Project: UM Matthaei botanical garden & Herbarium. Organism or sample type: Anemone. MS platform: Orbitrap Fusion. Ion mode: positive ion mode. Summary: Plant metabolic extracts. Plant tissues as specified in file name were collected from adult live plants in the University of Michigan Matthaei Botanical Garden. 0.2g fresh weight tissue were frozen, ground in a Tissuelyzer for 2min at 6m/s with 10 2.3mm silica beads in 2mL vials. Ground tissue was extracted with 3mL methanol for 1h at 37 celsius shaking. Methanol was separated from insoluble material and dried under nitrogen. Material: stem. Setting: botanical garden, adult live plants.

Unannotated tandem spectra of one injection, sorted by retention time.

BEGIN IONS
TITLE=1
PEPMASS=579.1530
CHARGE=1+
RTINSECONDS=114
82.9298 45
301.0706 86
310.7877 50
334.8436 193
373.0897 129
391.1027 141
399.0865 200
417.0997 274
423.1519 55
429.1472 46
475.7777 43
496.4433 57
561.1402 91
579.1522 999
END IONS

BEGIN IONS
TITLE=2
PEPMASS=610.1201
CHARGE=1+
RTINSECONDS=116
215.9720 76
229.9872 48
247.9980 31
271.9973 49
275.9928 278
287.9931 38
290.0085 102
302.0078 43
311.9930 59
332.0186 33
360.0138 51
378.0246 999
END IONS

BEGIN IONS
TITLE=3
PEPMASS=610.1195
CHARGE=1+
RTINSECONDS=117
215.9718 72
229.9876 38
247.9976 32
271.9968 54
275.9928 247
290.0085 103
302.0073 42
311.9919 56
332.0196 37
350.0307 31
360.0141 55
378.0246 999
END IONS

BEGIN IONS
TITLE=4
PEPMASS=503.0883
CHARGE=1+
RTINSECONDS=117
224.9883 199
242.9981 328
266.9977 999
278.9983 244
281.0136 171
285.0093 241
309.0086 512
321.0089 532
327.0186 217
334.8339 75
341.0341 104
351.0202 482
369.0299 918
387.0416 187
END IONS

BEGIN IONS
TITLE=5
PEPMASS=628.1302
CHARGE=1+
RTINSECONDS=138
63.0293 38
101.9597 42
131.0811 50
197.7630 45
203.0864 46
206.1291 53
215.9707 49
225.7795 44
278.0095 66
306.0033 999
313.1629 51
350.0291 116
378.0241 153
425.5157 61
END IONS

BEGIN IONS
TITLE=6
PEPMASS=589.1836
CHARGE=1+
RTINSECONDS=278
203.0526 78
379.1150 37
387.1429 30
409.1255 71
411.1691 416
543.2119 947
589.1895 999
END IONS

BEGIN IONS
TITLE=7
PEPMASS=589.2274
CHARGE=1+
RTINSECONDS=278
334.7629 32
334.7977 34
411.1688 412
543.2116 999
END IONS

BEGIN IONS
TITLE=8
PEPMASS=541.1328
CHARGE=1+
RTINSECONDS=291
65.0425 36
178.0945 36
314.1470 45
331.1537 48
332.1576 108
365.1206 75
379.0812 180
541.1323 999
END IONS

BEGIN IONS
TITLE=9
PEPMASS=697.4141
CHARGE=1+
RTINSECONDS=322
82.9265 56
120.0811 120
144.0408 48
150.9932 45
166.9276 45
208.0575 50
334.7726 94
334.8145 178
369.2620 72
466.4119 58
476.8439 54
535.3618 62
628.9138 49
697.4136 999
END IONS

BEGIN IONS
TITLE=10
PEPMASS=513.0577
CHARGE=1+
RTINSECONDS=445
52.9532 12
71.0396 13
103.1286 15
113.0657 15
123.8314 15
135.0807 132
194.9403 21
217.9567 43
218.9586 25
229.0801 46
236.9669 26
387.1448 16
436.0197 105
513.0573 999
END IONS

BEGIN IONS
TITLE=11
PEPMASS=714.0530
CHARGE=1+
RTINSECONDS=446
69.0456 50
131.0494 52
145.0289 125
146.0320 48
161.0596 52
170.8953 40
177.0547 999
178.0581 367
190.0595 41
334.8381 54
430.2145 44
440.9254 46
590.9241 106
670.5560 54
END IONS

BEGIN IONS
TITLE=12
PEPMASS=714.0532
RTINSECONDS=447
131.0494 39
137.0598 34
145.0286 125
146.0320 31
161.0599 35
163.0754 32
177.0547 999
178.0581 355
189.0547 50
247.0603 39
END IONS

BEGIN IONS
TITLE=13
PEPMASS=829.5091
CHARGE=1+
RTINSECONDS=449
432.8508 67
519.2949 238
533.9062 62
551.2844 190
829.5089 999
END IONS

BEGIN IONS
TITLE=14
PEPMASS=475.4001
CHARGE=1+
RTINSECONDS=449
59.0581 65
68.0447 54
153.0031 82
155.0190 119
171.0140 999
173.0116 68
223.1183 108
239.1131 342
334.8359 104
334.8686 75
391.3066 251
395.2757 64
434.3025 142
END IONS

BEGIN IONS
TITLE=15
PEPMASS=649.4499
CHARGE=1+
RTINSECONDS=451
59.0500 34
131.1069 56
177.0884 910
193.1198 364
207.0991 518
223.1303 999
251.1253 31
253.1408 580
269.1720 88
283.1515 33
299.1827 89
369.2246 49
END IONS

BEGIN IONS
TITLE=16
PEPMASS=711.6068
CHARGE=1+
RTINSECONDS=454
69.0455 974
157.0153 33
173.0098 228
334.8317 41
379.3189 34
459.3239 264
693.5987 35
711.6062 999
END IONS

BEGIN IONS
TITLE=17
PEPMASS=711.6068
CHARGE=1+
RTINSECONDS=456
69.0455 949
157.0152 39
173.0099 205
459.3240 342
693.5910 44
711.6070 999
END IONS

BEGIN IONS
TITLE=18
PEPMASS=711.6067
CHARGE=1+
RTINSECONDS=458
69.0455 999
157.0152 35
173.0098 206
459.3237 348
693.6010 49
711.6074 910
END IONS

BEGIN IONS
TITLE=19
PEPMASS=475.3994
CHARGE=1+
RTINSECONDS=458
118.0506 53
153.0035 135
155.0189 138
171.0140 999
173.0104 87
175.0068 57
194.0296 49
207.1011 38
221.1024 92
223.1188 187
239.1128 429
391.3064 243
434.3016 117
457.3902 46
END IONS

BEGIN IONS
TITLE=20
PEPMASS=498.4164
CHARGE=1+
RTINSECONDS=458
153.0035 156
155.0191 191
171.0140 999
194.0301 47
221.1024 78
223.1181 160
239.1130 385
391.3060 217
407.3004 33
475.4001 330
END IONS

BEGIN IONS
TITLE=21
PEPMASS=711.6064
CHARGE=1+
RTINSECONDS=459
69.0455 999
157.0148 39
173.0098 175
459.3236 318
693.6005 50
711.6071 979
END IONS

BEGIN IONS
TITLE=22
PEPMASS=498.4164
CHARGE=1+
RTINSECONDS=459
153.0035 161
155.0191 182
171.0141 999
194.0302 52
221.1025 57
223.1180 146
239.1130 342
391.3060 196
475.4000 305
END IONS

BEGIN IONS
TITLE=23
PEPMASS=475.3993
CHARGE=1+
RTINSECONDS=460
118.0504 33
153.0032 206
155.0193 191
171.0141 999
173.0095 43
175.0069 55
194.0297 46
221.1015 48
223.1180 153
229.0030 41
239.1129 459
283.8922 40
391.3069 242
434.3009 135
END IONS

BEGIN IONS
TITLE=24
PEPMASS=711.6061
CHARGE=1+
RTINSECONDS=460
69.0455 999
157.0150 37
173.0099 201
459.3238 307
693.5964 62
711.6068 980
END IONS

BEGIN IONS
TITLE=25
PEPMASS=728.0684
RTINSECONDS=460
133.0859 101
404.2003 51
572.9189 131
590.9260 999
592.9365 49
604.9426 412
618.9573 618
622.9537 68
636.9693 335
END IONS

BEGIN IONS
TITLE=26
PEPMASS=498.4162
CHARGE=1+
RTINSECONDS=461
153.0034 173
155.0191 191
171.0140 999
194.0303 46
221.1026 61
223.1181 144
239.1130 350
391.3059 201
475.4001 316
END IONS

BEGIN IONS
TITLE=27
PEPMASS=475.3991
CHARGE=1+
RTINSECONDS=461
118.0501 53
153.0034 179
155.0186 154
171.0139 999
173.0099 71
175.0069 109
178.0342 40
194.0317 44
221.1028 78
223.1178 180
239.1130 418
391.3053 239
407.3002 56
434.3004 133
END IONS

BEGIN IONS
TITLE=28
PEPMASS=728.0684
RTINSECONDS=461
133.0861 38
572.9196 69
590.9262 999
604.9421 423
605.0321 35
618.9575 550
622.9550 48
636.9692 278
END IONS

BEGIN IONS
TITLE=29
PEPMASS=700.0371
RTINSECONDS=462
560.9150 39
572.9144 60
590.9264 999
604.9421 302
618.9576 391
622.9546 33
636.9685 219
659.2474 166
END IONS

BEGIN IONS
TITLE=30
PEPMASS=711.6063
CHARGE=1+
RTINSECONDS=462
69.0454 999
157.0151 33
173.0096 208
459.3237 332
693.5958 42
711.6069 972
END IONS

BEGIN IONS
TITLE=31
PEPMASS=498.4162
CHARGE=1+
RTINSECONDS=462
153.0035 169
155.0191 174
171.0140 999
194.0302 44
221.1024 65
223.1181 147
239.1131 341
391.3059 224
407.3000 35
475.4001 317
END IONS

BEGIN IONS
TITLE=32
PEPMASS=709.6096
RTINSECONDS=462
153.0039 8
155.0192 10
157.0147 8
171.0139 89
173.0096 52
223.1298 7
379.3142 35
407.3014 58
409.2987 17
457.3277 101
459.3255 15
691.4883 7
691.6003 103
709.6104 999
END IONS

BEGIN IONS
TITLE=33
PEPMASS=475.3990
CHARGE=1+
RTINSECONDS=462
118.0503 52
153.0033 155
155.0187 137
171.0141 999
173.0098 52
174.0096 53
175.0070 86
221.1023 79
223.1177 128
229.0016 40
230.0015 40
239.1131 318
391.3059 247
434.3008 170
END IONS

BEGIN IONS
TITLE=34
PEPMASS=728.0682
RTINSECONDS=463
133.0859 70
177.1122 39
560.9217 30
572.9209 84
590.9268 999
591.0222 51
604.9421 408
607.9861 30
618.9576 445
622.9549 35
636.9677 282
END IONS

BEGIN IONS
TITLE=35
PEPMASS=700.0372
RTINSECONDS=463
560.9164 46
572.9137 64
590.9265 999
604.9421 275
618.9579 370
622.9567 35
636.9684 214
659.2475 314
END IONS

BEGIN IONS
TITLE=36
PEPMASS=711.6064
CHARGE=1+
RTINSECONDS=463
69.0455 974
157.0150 34
173.0097 214
409.2980 30
459.3238 368
693.5982 47
711.6067 999
END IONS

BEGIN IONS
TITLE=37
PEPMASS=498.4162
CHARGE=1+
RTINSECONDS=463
153.0034 168
155.0191 190
171.0140 999
194.0301 46
221.1025 55
223.1182 125
239.1130 350
391.3058 189
475.3999 317
END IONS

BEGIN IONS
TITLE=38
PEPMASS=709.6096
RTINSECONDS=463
153.0034 8
155.0193 14
157.0151 9
171.0141 64
173.0097 50
253.1423 6
259.2422 9
379.3131 31
407.3016 62
409.2962 16
457.3282 104
459.3247 16
691.5995 101
709.6105 999
END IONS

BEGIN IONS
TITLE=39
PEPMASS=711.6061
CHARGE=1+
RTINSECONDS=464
69.0455 999
157.0151 40
173.0098 212
409.2979 32
459.3239 344
693.5984 44
711.6069 922
END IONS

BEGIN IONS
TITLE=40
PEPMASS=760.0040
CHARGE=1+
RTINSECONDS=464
69.0454 115
602.8731 78
604.8488 75
620.8821 34
622.8644 39
632.8834 298
650.8924 266
664.9114 133
678.9246 999
746.3428 31
END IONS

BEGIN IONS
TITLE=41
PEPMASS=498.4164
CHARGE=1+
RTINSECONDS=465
153.0035 161
155.0192 188
171.0141 999
194.0302 51
221.1025 68
223.1181 147
239.1131 376
391.3059 215
475.4002 324
END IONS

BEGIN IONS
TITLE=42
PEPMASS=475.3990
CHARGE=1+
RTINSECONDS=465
135.0807 67
153.0034 118
155.0193 141
165.0885 999
171.0141 853
175.0068 82
195.0991 542
211.1308 201
221.1028 88
223.1174 138
239.1133 296
241.1409 236
391.3060 184
434.3017 143
END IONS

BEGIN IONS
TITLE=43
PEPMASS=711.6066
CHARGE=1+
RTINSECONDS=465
69.0455 999
157.0148 32
173.0099 207
409.2988 32
459.3240 347
693.6017 49
711.6064 999
END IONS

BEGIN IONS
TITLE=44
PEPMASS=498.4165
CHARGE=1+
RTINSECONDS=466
153.0035 184
155.0191 182
171.0141 999
194.0299 46
221.1024 69
223.1181 132
239.1131 336
391.3062 192
475.4000 293
END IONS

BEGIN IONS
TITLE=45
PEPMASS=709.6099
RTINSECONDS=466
153.0035 7
155.0196 8
157.0151 9
171.0140 64
173.0099 52
259.2420 5
379.3141 37
407.3008 69
409.2968 20
457.3277 102
459.3235 16
691.5999 106
709.6099 999
END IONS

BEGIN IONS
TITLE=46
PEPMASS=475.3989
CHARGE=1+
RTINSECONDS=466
153.0037 127
155.0189 155
171.0140 999
173.0101 81
175.0069 107
194.0300 37
221.1036 60
223.1180 200
229.0003 51
239.1131 398
243.1078 43
282.1059 47
391.3061 262
434.3034 160
END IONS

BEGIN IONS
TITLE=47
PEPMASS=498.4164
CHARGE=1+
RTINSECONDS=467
153.0036 168
155.0192 184
171.0141 999
194.0304 49
221.1024 69
223.1182 140
239.1131 364
391.3061 195
475.4002 329
END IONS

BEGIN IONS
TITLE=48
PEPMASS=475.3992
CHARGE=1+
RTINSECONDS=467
137.0095 39
153.0037 165
155.0191 149
171.0140 999
173.0100 52
174.0104 44
175.0079 92
221.1040 87
223.1184 168
239.1128 369
243.1064 45
262.1296 41
391.3063 224
434.3011 211
END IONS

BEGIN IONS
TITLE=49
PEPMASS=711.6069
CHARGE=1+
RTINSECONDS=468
69.0455 983
157.0149 35
173.0099 211
409.2981 31
459.3239 350
693.5963 56
711.6070 999
END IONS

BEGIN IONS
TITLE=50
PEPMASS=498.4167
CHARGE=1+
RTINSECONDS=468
153.0035 162
155.0191 178
171.0141 999
194.0302 47
221.1024 59
223.1182 142
239.1131 358
391.3060 188
475.4001 310
END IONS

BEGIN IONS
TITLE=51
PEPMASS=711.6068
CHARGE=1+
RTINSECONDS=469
69.0455 999
173.0099 211
459.3239 334
693.5994 52
711.6067 987
END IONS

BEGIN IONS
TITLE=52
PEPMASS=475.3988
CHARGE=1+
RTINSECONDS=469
153.0039 185
155.0193 173
171.0140 999
173.0108 87
174.0104 72
175.0065 132
207.1005 53
221.1032 67
223.1174 164
229.0009 54
230.0033 68
239.1129 383
391.3058 309
434.3011 234
END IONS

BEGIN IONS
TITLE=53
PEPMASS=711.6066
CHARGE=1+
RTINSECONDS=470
69.0455 999
157.0147 41
173.0098 219
409.2979 30
459.3236 319
693.5959 68
711.6067 986
END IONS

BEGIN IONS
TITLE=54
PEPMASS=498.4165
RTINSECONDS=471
137.0084 31
153.0034 163
155.0190 186
171.0140 999
194.0303 48
221.1024 90
223.1181 205
239.1130 491
391.3060 325
407.3005 42
457.3893 55
475.4001 793
END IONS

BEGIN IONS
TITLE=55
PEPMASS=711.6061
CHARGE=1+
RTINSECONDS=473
69.0455 999
157.0149 36
173.0098 217
409.2988 32
459.3236 367
693.5966 55
711.6064 962
END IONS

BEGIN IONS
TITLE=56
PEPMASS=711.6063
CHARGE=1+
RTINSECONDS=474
69.0455 999
157.0147 32
173.0098 210
459.3238 326
693.5979 54
711.6066 917
END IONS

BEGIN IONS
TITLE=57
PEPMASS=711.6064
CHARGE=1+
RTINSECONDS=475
69.0455 999
157.0148 38
173.0098 218
459.3237 347
693.5967 59
711.6065 996
END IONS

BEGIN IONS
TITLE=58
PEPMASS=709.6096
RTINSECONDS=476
153.0037 10
155.0190 12
157.0150 11
171.0139 67
173.0097 55
379.3144 37
407.3010 65
409.2970 20
457.3275 106
459.3227 19
691.5986 108
709.6100 999
END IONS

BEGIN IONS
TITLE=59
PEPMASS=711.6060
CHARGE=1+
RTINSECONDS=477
69.0455 978
157.0148 36
173.0097 211
409.2967 36
459.3238 340
693.5962 53
711.6066 999
END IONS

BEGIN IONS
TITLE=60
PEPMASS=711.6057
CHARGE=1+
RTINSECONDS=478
69.0455 999
157.0148 35
173.0098 218
459.3238 341
693.5952 48
711.6066 948
END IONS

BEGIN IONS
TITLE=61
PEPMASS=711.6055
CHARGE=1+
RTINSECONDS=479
69.0455 999
173.0098 207
459.3236 341
693.5987 39
711.6070 922
END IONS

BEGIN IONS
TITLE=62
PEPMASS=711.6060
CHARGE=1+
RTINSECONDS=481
69.0455 999
157.0150 35
173.0098 219
459.3237 327
693.5970 47
711.6069 909
END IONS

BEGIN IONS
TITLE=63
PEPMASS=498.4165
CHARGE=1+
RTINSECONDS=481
153.0035 175
155.0192 167
171.0141 999
194.0302 50
221.1024 67
223.1182 136
239.1130 367
391.3060 185
475.4001 306
END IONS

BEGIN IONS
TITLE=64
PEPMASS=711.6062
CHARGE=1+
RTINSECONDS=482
69.0455 999
173.0098 208
459.3238 325
693.5977 41
711.6071 882
END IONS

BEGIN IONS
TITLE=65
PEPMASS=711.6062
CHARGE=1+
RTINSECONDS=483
69.0455 979
157.0147 35
173.0098 208
459.3238 342
693.5964 42
711.6069 999
END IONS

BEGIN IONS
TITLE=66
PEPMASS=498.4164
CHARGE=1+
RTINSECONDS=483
153.0035 160
155.0191 186
171.0141 999
194.0301 37
221.1025 66
223.1181 132
239.1130 358
391.3061 203
407.3011 31
475.4001 296
END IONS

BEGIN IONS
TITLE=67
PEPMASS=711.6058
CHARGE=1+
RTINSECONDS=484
69.0455 999
157.0149 45
173.0097 220
409.2973 32
459.3235 361
693.5974 48
711.6068 972
END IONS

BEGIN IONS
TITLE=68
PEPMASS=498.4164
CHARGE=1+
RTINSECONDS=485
153.0035 177
155.0191 189
171.0141 999
194.0302 46
221.1025 60
223.1181 135
239.1130 343
391.3061 175
475.4001 285
END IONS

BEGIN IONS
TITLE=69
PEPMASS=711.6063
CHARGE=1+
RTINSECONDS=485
69.0455 999
157.0147 36
173.0098 205
459.3239 349
693.5989 41
711.6074 918
END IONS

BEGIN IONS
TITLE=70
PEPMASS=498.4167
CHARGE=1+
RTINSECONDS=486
153.0035 163
155.0192 167
171.0141 999
194.0302 47
221.1024 64
223.1178 133
239.1131 374
391.3061 186
475.4002 309
END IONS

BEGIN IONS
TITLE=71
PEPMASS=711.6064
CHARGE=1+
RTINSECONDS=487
69.0455 999
157.0147 38
173.0098 203
459.3237 321
693.5970 44
711.6072 862
END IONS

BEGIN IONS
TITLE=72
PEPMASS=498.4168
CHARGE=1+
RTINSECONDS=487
153.0034 172
155.0191 181
171.0140 999
194.0301 50
221.1023 60
223.1180 129
239.1130 356
391.3059 177
475.4000 298
END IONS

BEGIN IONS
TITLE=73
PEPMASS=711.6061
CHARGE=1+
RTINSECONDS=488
69.0455 999
157.0150 34
173.0099 229
459.3238 340
693.5983 43
711.6073 885
END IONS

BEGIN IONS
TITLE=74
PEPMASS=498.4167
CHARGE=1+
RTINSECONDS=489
153.0035 168
155.0192 189
171.0141 999
194.0302 46
221.1024 59
223.1181 136
239.1131 358
391.3060 191
475.4002 275
END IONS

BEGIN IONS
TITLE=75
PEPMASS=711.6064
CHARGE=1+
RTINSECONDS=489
69.0455 999
157.0149 39
173.0099 215
459.3237 354
693.5976 46
711.6075 930
END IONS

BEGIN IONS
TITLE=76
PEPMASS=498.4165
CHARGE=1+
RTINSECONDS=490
153.0035 177
155.0191 179
171.0140 999
194.0301 48
221.1023 66
223.1181 129
239.1130 371
391.3059 193
475.4000 292
END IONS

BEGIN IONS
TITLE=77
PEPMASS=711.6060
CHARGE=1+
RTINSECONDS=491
69.0455 999
157.0150 37
173.0099 212
459.3238 370
693.5992 39
711.6077 939
END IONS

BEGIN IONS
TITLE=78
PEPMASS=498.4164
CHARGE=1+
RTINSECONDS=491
153.0035 171
155.0192 178
171.0141 999
194.0301 54
221.1026 63
223.1182 150
239.1131 373
391.3060 203
407.3010 32
475.4003 344
END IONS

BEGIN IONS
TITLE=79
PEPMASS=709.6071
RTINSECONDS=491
153.0043 7
155.0196 11
157.0151 11
171.0143 64
173.0098 76
379.3148 35
407.3010 64
409.2972 27
457.3278 109
459.3235 28
691.5997 89
709.6131 999
END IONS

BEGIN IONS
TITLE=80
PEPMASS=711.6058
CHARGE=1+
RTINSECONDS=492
69.0455 999
157.0151 36
173.0098 207
459.3239 333
693.5999 44
711.6081 883
END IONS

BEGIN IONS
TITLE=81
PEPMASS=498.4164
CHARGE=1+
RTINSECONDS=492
153.0035 173
155.0191 188
171.0141 999
194.0302 53
221.1024 62
223.1181 136
239.1130 361
391.3060 188
475.4001 300
END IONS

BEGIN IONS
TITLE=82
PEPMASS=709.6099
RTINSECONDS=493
153.0036 12
155.0197 10
157.0150 11
171.0141 71
173.0098 69
196.0262 5
379.3142 36
407.3015 59
409.2978 24
457.3285 107
459.3250 30
691.5998 93
709.6132 999
END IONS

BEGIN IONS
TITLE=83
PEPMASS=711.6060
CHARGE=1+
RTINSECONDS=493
69.0455 999
157.0150 45
173.0099 223
459.3236 368
693.5963 44
711.6080 969
END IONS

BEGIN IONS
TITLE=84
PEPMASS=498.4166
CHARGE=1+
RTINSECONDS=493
153.0035 168
155.0191 171
171.0141 999
194.0301 48
221.1025 54
223.1181 139
239.1130 365
391.3061 204
475.4001 309
END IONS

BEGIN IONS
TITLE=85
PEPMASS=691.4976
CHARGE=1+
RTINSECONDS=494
59.0500 40
131.1071 43
177.0884 999
193.1198 633
207.0991 275
223.1303 819
239.1612 35
253.1408 240
265.1769 48
269.1720 123
295.1881 188
326.3416 115
366.3737 184
691.4955 85
END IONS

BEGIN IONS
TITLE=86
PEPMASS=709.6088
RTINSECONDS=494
153.0032 12
155.0193 8
157.0157 12
171.0140 70
173.0097 87
379.3133 28
407.3007 60
409.2963 28
457.3280 105
459.3221 29
641.5496 8
691.5996 88
709.6135 999
END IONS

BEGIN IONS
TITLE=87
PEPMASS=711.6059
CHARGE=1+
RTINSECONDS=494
69.0455 999
157.0147 33
173.0098 217
459.3238 347
693.5956 47
711.6080 859
END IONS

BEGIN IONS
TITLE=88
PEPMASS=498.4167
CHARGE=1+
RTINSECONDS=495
153.0035 157
155.0192 182
171.0141 999
194.0302 50
221.1024 63
223.1182 144
239.1131 376
391.3061 201
475.4001 315
END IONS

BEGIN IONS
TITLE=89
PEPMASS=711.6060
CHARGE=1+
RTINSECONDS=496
69.0455 999
157.0152 35
173.0098 208
459.3238 346
693.5997 44
711.6084 906
END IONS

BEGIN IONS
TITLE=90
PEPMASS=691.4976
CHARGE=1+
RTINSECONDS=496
131.1070 47
177.0885 999
193.1199 626
207.0992 285
223.1304 857
253.1412 181
265.1778 45
269.1718 71
295.1876 217
311.2205 37
326.3423 181
341.2311 35
366.3732 265
481.2539 48
END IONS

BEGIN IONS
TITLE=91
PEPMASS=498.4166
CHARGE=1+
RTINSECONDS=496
153.0035 165
155.0191 184
171.0141 999
194.0302 44
221.1025 66
223.1181 136
239.1130 350
391.3061 187
475.4001 299
END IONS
